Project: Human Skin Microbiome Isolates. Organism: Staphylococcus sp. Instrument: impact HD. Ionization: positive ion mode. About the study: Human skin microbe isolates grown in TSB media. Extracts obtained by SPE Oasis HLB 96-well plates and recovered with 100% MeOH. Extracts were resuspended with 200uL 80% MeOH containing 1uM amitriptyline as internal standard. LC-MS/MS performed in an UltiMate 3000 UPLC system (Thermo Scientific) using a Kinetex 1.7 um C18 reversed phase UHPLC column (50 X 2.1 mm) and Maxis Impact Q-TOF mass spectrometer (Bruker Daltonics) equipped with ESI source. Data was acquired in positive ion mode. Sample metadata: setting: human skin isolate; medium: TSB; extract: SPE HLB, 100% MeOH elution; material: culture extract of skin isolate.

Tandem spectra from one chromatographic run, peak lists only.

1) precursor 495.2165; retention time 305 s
495.2168 100
478.2201 5
440.1537 7
439.1512 24
374.1791 5
211.0606 17
154.9919 6
130.9746 5
106.0080 5
105.0037 88

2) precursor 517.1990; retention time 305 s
517.1986 100
515.3714 3
514.3469 3
371.1563 3
369.1868 2
312.1667 2
213.0317 3
148.9911 4
140.0434 3

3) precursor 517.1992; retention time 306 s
517.1974 100
515.3625 7
515.2571 2
443.1891 2
318.2256 2
272.1159 2
181.0804 2
130.9743 3
86.0632 2

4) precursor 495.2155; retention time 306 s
495.2157 100
478.2135 7
440.1536 4
439.1529 16
373.1752 5
212.0657 3
211.0608 16
154.9925 4
106.0072 3
105.0036 67

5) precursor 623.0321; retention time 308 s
623.0312 91
558.0145 32
540.0034 100
477.9853 35
475.9893 24
455.9824 20
415.9659 12
413.9708 15
393.9632 21
331.9438 13

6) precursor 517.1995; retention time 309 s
517.1978 100
515.3710 18
515.3282 5
514.3458 8
140.0424 9
86.0650 7

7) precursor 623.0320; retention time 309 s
623.0319 96
558.0156 31
540.0040 100
477.9854 36
475.9904 19
455.9822 21
415.9670 13
413.9702 15
393.9642 22
331.9430 12

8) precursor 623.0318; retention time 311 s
623.0317 93
558.0148 35
540.0041 100
477.9856 38
475.9899 24
455.9825 19
415.9657 13
413.9701 14
393.9637 24
331.9445 13

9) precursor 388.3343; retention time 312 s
388.3347 14
284.2528 18
283.2500 100
150.0882 7
133.0805 5
132.0762 65
130.9758 3
114.0631 10
88.0451 3
70.0294 2

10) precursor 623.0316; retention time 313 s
623.0318 89
558.0151 30
540.0040 100
477.9849 40
475.9896 23
455.9836 19
415.9669 14
413.9710 12
393.9632 24
331.9427 14

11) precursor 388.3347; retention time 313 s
388.3351 17
285.2510 5
284.2517 19
283.2515 100
150.0875 7
148.9875 4
132.0757 63
130.9740 3
114.0641 15
83.0534 3

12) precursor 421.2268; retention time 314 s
421.2295 100
419.1764 43
331.9487 15
321.1334 67
221.0404 31
148.9883 42
146.9564 56
130.9758 65
112.9632 15
98.9459 13

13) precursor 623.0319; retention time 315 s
623.0320 95
558.0150 32
540.0034 100
477.9842 38
475.9896 22
455.9816 15
415.9662 13
413.9713 14
393.9637 19
331.9437 10

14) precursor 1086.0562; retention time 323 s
1086.0585 100
663.2789 11
517.2057 12
516.2108 25
488.2153 11
405.1200 10
403.1253 49
385.1081 11
289.0734 10
261.1329 11

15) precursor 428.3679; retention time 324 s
428.3676 11
310.2706 26
309.2671 100
135.0878 3
109.0719 2
97.0704 2
81.0362 2
69.0354 2

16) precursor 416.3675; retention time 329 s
416.3634 7
299.2736 3
298.2702 28
297.2662 100
284.2531 4
283.2518 12

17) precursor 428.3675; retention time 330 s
428.3674 10
311.2729 6
310.2729 27
309.2684 100
147.0938 3
109.0720 4
107.0559 3
95.0543 4
83.0530 4
69.0337 3

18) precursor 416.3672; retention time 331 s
416.3676 9
299.2737 4
298.2700 27
297.2666 100
284.2532 18
283.2498 73

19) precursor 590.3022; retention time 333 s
510.3463 4
313.2923 2
312.2880 24
311.2836 100
244.0685 3

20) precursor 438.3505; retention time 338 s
438.3491 100
399.2419 3
398.2361 4
397.1539 6
396.1637 11
395.1592 62
229.1386 5
183.1249 3
132.0763 53
70.0298 4

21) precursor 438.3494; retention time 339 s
438.3508 100
396.1623 21
395.1566 51
309.2671 4
229.1385 12
183.1280 8
133.0789 5
132.0752 73
114.0606 5
70.0312 5

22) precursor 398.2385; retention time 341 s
398.2380 100
396.2269 4
396.1613 11
395.1542 6
297.2714 3
283.2525 5
129.0742 2

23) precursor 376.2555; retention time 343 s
376.2541 12
185.1124 12
159.0936 57
146.0800 15
145.0770 100
131.0592 26
120.0610 10
119.0577 54
117.0413 20
86.0285 13

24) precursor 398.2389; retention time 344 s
398.2367 100
396.2242 3
297.2677 4

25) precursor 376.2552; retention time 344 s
376.2550 9
160.0974 7
159.0935 57
157.0774 7
146.0799 19
145.0768 100
131.0582 12
119.0576 88
117.0423 27
86.0275 24

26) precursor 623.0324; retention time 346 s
623.0318 92
558.0150 30
540.0034 100
477.9844 33
475.9895 18
455.9824 17
415.9657 13
413.9688 13
393.9634 21
331.9429 10

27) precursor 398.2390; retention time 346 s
398.2391 100
396.2300 9
340.3463 8
297.2699 6

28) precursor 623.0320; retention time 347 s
623.0316 83
558.0144 32
540.0038 100
477.9850 39
475.9896 23
455.9820 21
415.9661 15
413.9707 16
393.9639 22
331.9435 10

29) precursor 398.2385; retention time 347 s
398.2379 100
312.2850 10
311.2831 50
283.2495 12
159.0922 9

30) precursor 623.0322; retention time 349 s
623.0318 92
558.0157 29
540.0037 100
477.9856 37
475.9896 23
455.9828 20
415.9665 13
413.9709 13
393.9634 26
331.9444 12

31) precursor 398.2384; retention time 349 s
398.2371 100
312.2872 22
311.2827 83
283.2470 7

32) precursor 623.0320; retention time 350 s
623.0320 93
558.0151 32
540.0042 100
477.9851 40
475.9900 22
455.9818 21
415.9659 14
413.9705 13
393.9639 22
331.9430 11

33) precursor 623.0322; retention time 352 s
623.0313 90
558.0146 32
540.0038 100
477.9854 38
475.9904 22
455.9837 22
415.9658 13
413.9705 17
393.9641 22
331.9441 12

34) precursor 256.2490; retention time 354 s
256.2479 100
229.0420 7
183.0383 5
155.0367 4
144.1177 5
116.0783 8
102.0605 14
88.0439 13

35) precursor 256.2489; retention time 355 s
256.2487 100
229.0438 2
144.1122 2
130.0970 2
116.0802 2
102.0627 11
95.0526 2
88.0445 7
83.0539 3
71.0513 2

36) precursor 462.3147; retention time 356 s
462.3144 100
352.2014 4
351.1881 6
350.1831 13

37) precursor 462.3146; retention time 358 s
462.3149 100
459.3417 2
351.1897 2
350.1866 18
333.1535 2
238.0526 2
223.0480 2

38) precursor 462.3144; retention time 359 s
462.3148 100
459.3545 5
351.1897 3
350.1823 11
333.1616 2

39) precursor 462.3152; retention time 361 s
462.3137 100
459.3471 5
352.2023 4
351.1879 4
350.1879 8
225.0286 3

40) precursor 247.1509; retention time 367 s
217.1154 5
165.0907 12
154.0491 25
148.0621 35
125.0643 7
124.0600 100
121.0551 6
120.0538 25
98.0291 6

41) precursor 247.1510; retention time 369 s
191.0518 4
172.0969 4
165.0902 8
154.0495 10
148.0632 15
124.0600 100
120.0538 15
107.0292 5
83.0267 7

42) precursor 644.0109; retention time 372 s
644.0161 5
642.4114 49
641.5886 8
641.4081 100
640.5801 10
493.2679 10
311.2813 12
283.2508 42
255.2192 12

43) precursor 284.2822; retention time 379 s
284.2822 100
214.1992 2
144.1125 2
130.0962 4
116.0778 3
114.0638 1
109.0708 2
102.0617 14
88.0444 6
74.0256 2

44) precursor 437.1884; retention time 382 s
437.1873 100
435.3007 6
326.1963 9
301.0976 5
229.1403 11
183.1290 5
80.9141 5
70.0321 5

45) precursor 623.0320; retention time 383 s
623.0314 89
558.0156 37
540.0033 100
477.9853 40
475.9900 24
455.9828 20
415.9664 14
413.9708 15
393.9629 25
331.9435 12

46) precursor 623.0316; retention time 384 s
623.0313 84
558.0144 33
540.0039 100
477.9848 39
475.9891 22
455.9832 22
415.9661 15
413.9708 16
393.9635 22
331.9439 12

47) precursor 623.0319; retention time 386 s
623.0311 97
558.0144 30
540.0037 100
477.9851 37
475.9893 20
455.9825 20
415.9678 14
413.9708 16
393.9641 22
331.9434 12

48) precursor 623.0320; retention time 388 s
623.0319 85
558.0150 32
540.0043 100
477.9863 37
475.9900 22
455.9828 21
415.9669 13
413.9698 15
393.9639 21
331.9442 12

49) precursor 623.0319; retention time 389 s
623.0327 83
558.0157 33
540.0041 100
477.9850 41
475.9897 22
455.9830 21
415.9670 13
413.9709 17
393.9632 24
331.9445 12

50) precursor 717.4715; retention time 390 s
717.4762 14
551.4968 3
550.4808 3
549.4850 7
545.4496 3
524.4762 6
523.4709 19
195.9866 3
194.9837 100
123.0882 3

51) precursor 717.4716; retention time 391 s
717.4769 14
551.5031 4
549.4836 5
545.4613 4
524.4717 7
523.4708 16
194.9837 100
176.9745 4
97.0712 3
95.0560 4

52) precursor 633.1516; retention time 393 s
633.1501 100
357.0553 2
355.0582 2
301.0464 2
299.0497 4
284.9950 2
281.0351 1
225.0247 2
223.0462 2
184.8687 2

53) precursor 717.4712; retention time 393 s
717.4725 18
550.4895 3
549.4828 8
545.4603 5
525.4770 3
524.4760 7
523.4667 15
195.9875 4
194.9838 100
163.9848 3

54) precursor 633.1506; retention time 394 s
633.1497 100
357.0613 4
356.0600 1
355.0624 2
301.0488 2
299.0495 2
285.9977 1
226.0279 1
225.0298 2
223.0457 2

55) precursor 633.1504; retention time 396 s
633.1501 100
361.0181 2
358.0570 2
357.0602 4
356.0630 3
355.0604 5
301.0497 4
299.0485 2
286.9951 2
225.0424 2

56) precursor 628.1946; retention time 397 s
359.0223 31
357.0588 17
356.0643 29
355.0616 100
299.0509 60
284.9956 42
281.0339 16
225.0254 35
224.0444 24
223.0461 58

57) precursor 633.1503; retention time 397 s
633.1491 100
361.0161 4
357.0592 5
299.0544 3
286.9983 4
286.0008 3
227.0243 3
223.0467 8
220.1048 4
194.9801 6

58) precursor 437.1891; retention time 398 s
437.1896 100
326.2068 5
278.1946 4
229.1368 17
211.1269 4
184.8704 5
70.0283 5

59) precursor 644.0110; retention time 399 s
642.4268 42
641.5857 8
640.5845 23
523.4639 10
311.2820 32
285.2626 7
284.2522 30
283.2500 100
256.2224 8
255.2189 31

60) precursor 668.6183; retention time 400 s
668.6210 29
665.4467 9
664.9376 10
524.4731 11
313.2914 9
312.2862 22
311.2846 100
309.2686 7
284.2556 16
283.2513 95

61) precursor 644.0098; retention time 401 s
642.4234 21
641.5884 11
640.5893 9
545.4550 11
523.4724 14
312.2827 9
311.2831 21
284.2542 22
283.2515 100
255.2162 28

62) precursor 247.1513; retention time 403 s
228.2193 4
172.0912 6
165.0910 7
154.0487 18
148.0624 18
125.0631 18
124.0600 100
120.0529 15
107.0318 8
98.0295 6

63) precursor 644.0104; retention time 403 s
642.4244 32
641.5935 14
640.5869 16
545.4567 12
312.2878 10
311.2860 30
284.2543 34
283.2513 100
256.2207 7
255.2167 29

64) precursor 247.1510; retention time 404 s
165.0927 8
154.0488 6
148.0618 22
125.0630 3
124.0599 100
120.0532 11
107.0331 6
103.0242 4
98.0283 7
83.0273 4

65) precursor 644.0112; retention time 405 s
641.5927 7
640.5795 9
523.4639 12
495.2936 6
312.2871 9
311.2840 32
284.2531 28
283.2515 100
256.2189 10
255.2166 23

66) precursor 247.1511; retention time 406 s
172.0899 2
165.0918 11
154.0507 10
148.0632 24
125.0626 8
124.0603 100
120.0533 8
107.0301 8
98.0298 7
83.0288 5

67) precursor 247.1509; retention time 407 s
165.0885 14
154.0506 5
149.0650 2
148.0622 27
125.0628 8
124.0599 100
120.0534 11
107.0317 11
98.0293 5
83.0276 3

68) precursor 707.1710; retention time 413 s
707.1712 100
704.4673 2
538.4893 2
537.4859 12
536.4707 3
535.4672 5
357.0609 3
356.0647 3
355.0575 4
194.9821 6

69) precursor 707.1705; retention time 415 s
707.1694 100
537.4830 7
535.4676 3
361.0192 3
357.0582 6
356.0615 3
301.0468 2
299.0518 2
225.0412 2
223.0452 2

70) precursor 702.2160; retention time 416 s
429.0836 25
371.0929 26
359.0213 50
357.0569 39
356.0631 38
355.0602 100
299.0503 54
284.9979 37
223.0478 46
194.9818 30

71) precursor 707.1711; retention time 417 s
707.1700 100
537.4854 6
535.4665 3
361.0183 3
357.0598 5
356.0612 4
355.0629 4
301.0453 4
223.0432 4
194.9827 3

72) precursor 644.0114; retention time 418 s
641.5924 16
640.5911 13
545.4438 12
524.4786 8
523.4683 23
437.1838 10
311.2825 39
284.2528 31
283.2503 100
255.2171 29

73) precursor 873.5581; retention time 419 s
873.5598 100
659.3664 2
647.3530 1
646.3460 2
645.3439 6
632.3300 1
631.3312 4
618.3201 1
617.3142 3
299.2437 2

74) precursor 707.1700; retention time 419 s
707.1694 100
705.3502 5
704.4592 7
551.3276 6
538.4867 15
537.4845 34
535.4677 15
357.0573 6
355.0512 7
194.9835 21

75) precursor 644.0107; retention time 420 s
640.5898 17
534.3503 11
523.4697 21
312.2859 12
311.2796 23
284.2548 42
283.2502 100
256.2208 13
255.2194 24
194.9879 12

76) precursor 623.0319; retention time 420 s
623.0319 92
558.0140 36
540.0037 100
477.9854 39
475.9903 24
455.9819 24
415.9661 16
413.9713 16
393.9633 28
331.9446 14

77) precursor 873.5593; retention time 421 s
873.5610 100
659.3568 2
646.3438 1
645.3456 4
631.3304 4
617.3181 4
509.4487 1
347.0844 1
285.2333 1
271.2149 1

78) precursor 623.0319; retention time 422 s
623.0321 82
558.0154 29
540.0047 100
477.9850 37
475.9897 22
455.9829 20
415.9658 13
413.9703 16
393.9625 24
331.9438 13

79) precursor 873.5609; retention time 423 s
873.5604 100
646.3569 1
645.3450 6
631.3322 3
618.3137 1
617.3156 2
510.4627 1
347.0977 1
323.0867 1

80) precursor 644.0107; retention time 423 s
641.5911 9
640.5915 13
545.4453 13
523.4696 19
312.2870 14
311.2808 23
284.2547 35
283.2504 100
255.2184 29
95.0537 7

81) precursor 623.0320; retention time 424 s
623.0322 92
558.0147 30
540.0039 100
477.9851 36
475.9892 23
455.9821 20
415.9655 15
413.9710 15
393.9639 23
331.9436 11

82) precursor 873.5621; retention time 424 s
873.5579 100
871.1671 1
659.3573 1
646.3463 4
645.3535 6
631.3323 4
618.3064 1
617.3233 3
299.2453 2

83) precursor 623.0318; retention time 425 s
623.0313 88
558.0151 31
540.0037 100
477.9853 42
475.9890 22
455.9828 19
415.9651 16
413.9701 15
393.9636 21
331.9431 11

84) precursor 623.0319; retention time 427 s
623.0319 89
558.0146 33
540.0040 100
477.9861 37
475.9881 22
455.9823 18
415.9651 13
413.9704 15
393.9637 21
331.9431 12

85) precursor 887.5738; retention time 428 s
887.5764 100
717.4776 2
646.3500 4
645.3474 7
631.3196 1
524.4667 1
299.2492 1
198.9556 2
194.9854 2

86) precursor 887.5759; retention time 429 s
887.5760 100
885.6962 1
717.4692 2
659.3513 1
646.3512 3
645.3459 10
631.3284 2
523.4695 1
284.8026 1
194.9825 3

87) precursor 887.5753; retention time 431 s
887.5762 100
660.3672 1
659.3616 3
646.3550 1
645.3487 5
632.3390 1
631.3329 5
285.2320 1
283.0165 1
194.9834 3

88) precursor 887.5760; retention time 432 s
887.5755 100
718.4838 1
717.4719 1
660.3675 2
659.3600 2
645.3402 3
632.3325 1
631.3291 5
194.9829 3
145.0241 1

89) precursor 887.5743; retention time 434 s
887.5753 100
739.4475 2
717.4703 2
659.3596 2
646.3553 2
645.3504 4
632.3356 2
631.3268 3
523.4663 2
194.9814 3

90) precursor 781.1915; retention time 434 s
781.1899 100
373.0887 4
360.0173 5
359.0198 3
357.0564 8
356.0619 8
355.0600 7
300.0491 3
299.0526 5
223.0459 4

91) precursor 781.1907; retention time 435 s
781.1899 100
361.0168 4
359.0193 5
357.0566 10
356.0634 8
355.0615 8
300.0500 5
299.0514 6
284.9956 4
223.0449 4

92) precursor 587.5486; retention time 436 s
587.5482 100
586.0484 4
585.4924 3
585.4526 4
558.0168 6
437.1951 5
413.9756 2

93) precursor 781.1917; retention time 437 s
781.1898 100
373.0885 5
361.0158 5
359.0187 7
357.0592 15
356.0617 9
355.0617 13
301.0541 5
300.0529 5
299.0482 5

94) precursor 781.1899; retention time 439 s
781.1913 100
372.0955 6
360.0184 6
357.0571 14
356.0664 13
355.0599 21
301.0420 5
299.0486 5
286.9983 6
225.0422 6

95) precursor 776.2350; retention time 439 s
429.0842 16
371.0934 24
359.0183 36
357.0602 14
356.0593 31
355.0605 100
299.0498 38
223.0436 38
167.0347 18
149.0208 18

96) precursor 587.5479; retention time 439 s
587.5481 100
585.4703 3
558.0093 14
438.1930 3
437.1883 6

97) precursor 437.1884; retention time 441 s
437.1875 100
326.1982 17
229.1405 7

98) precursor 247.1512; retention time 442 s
189.0919 4
165.0900 6
154.0505 8
153.0437 2
148.0616 24
125.0638 7
124.0598 100
120.0531 4
107.0305 11
83.0270 3

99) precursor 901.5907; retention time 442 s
901.5918 100
687.3918 1
661.3484 1
660.3724 2
659.3641 4
646.3450 2
645.3480 7
617.3210 1
538.4880 2
194.9840 1

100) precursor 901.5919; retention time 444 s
901.5899 100
660.3657 1
659.3575 3
647.3471 1
646.3495 1
645.3459 6
618.3189 1
617.3148 1
299.2479 1
194.9825 1

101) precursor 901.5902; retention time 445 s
901.5883 100
731.4899 2
687.3902 2
659.3582 3
645.3430 6
617.3126 2
313.2600 2
194.9832 3

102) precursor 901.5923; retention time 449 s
901.5902 100
659.3643 3
647.3490 2
646.3568 3
645.3406 8
617.3206 2
194.9831 4

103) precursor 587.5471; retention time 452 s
587.5466 100
584.2690 2
558.0186 6
455.9763 2
437.1859 7
184.8716 2
80.9127 2

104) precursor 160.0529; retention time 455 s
160.0536 26
144.0448 6
143.0473 16
142.0414 6
132.0539 19
131.0430 9
130.0392 100
117.0298 12
115.0246 19
105.0433 5

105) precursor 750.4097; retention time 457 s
713.3841 3
712.3837 25
711.3812 43
710.3863 49
709.3827 100
693.3403 3
198.9532 4

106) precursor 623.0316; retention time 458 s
623.0315 86
558.0139 26
540.0035 100
477.9846 36
475.9897 23
455.9826 17
415.9664 11
413.9690 15
393.9624 22
331.9434 11

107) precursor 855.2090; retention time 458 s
855.2089 100
431.0832 7
373.0899 8
371.0946 8
360.0181 8
359.0214 10
357.0583 16
356.0591 15
355.0594 22
299.0483 8

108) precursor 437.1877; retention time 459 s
437.1882 100
435.1915 5
381.1812 6
267.0985 11
229.1386 5

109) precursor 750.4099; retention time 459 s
713.3821 3
712.3865 20
711.3818 46
710.3862 37
709.3825 100
198.9549 3

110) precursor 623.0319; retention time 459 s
623.0317 85
558.0145 33
540.0032 100
477.9855 36
475.9896 21
455.9808 20
415.9673 14
413.9708 15
393.9634 23
331.9430 12

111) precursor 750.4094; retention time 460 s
713.3811 3
712.3856 23
711.3808 55
710.3841 45
709.3807 100
198.9552 4

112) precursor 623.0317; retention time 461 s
623.0322 82
558.0156 32
540.0041 100
477.9846 43
475.9900 21
455.9836 21
415.9649 14
413.9712 15
393.9627 27
331.9450 14

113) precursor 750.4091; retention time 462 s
713.3843 3
712.3846 22
711.3818 50
710.3842 44
709.3813 100
693.3551 3
198.9555 3
194.9824 3

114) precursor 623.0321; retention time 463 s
623.0321 87
558.0157 37
540.0029 100
477.9847 37
475.9897 21
455.9830 20
415.9659 15
413.9706 15
393.9629 23
331.9432 11

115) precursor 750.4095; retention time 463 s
713.3887 3
712.3850 19
711.3826 51
710.3860 48
709.3805 100
693.3498 2

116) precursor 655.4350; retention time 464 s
655.4330 100
478.2996 5
462.2977 5
461.2947 37
460.2906 99
446.2716 11
445.2692 25
417.2321 6
297.2664 5
283.2483 4

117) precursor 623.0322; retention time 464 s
623.0317 87
558.0156 31
540.0035 100
477.9852 39
475.9911 21
455.9817 19
415.9659 14
413.9711 17
393.9621 23
331.9451 11

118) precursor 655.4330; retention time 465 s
655.4341 100
589.4716 3
462.2951 7
461.2931 31
460.2903 97
447.2718 4
446.2767 8
445.2674 28
443.2877 4
417.2309 3
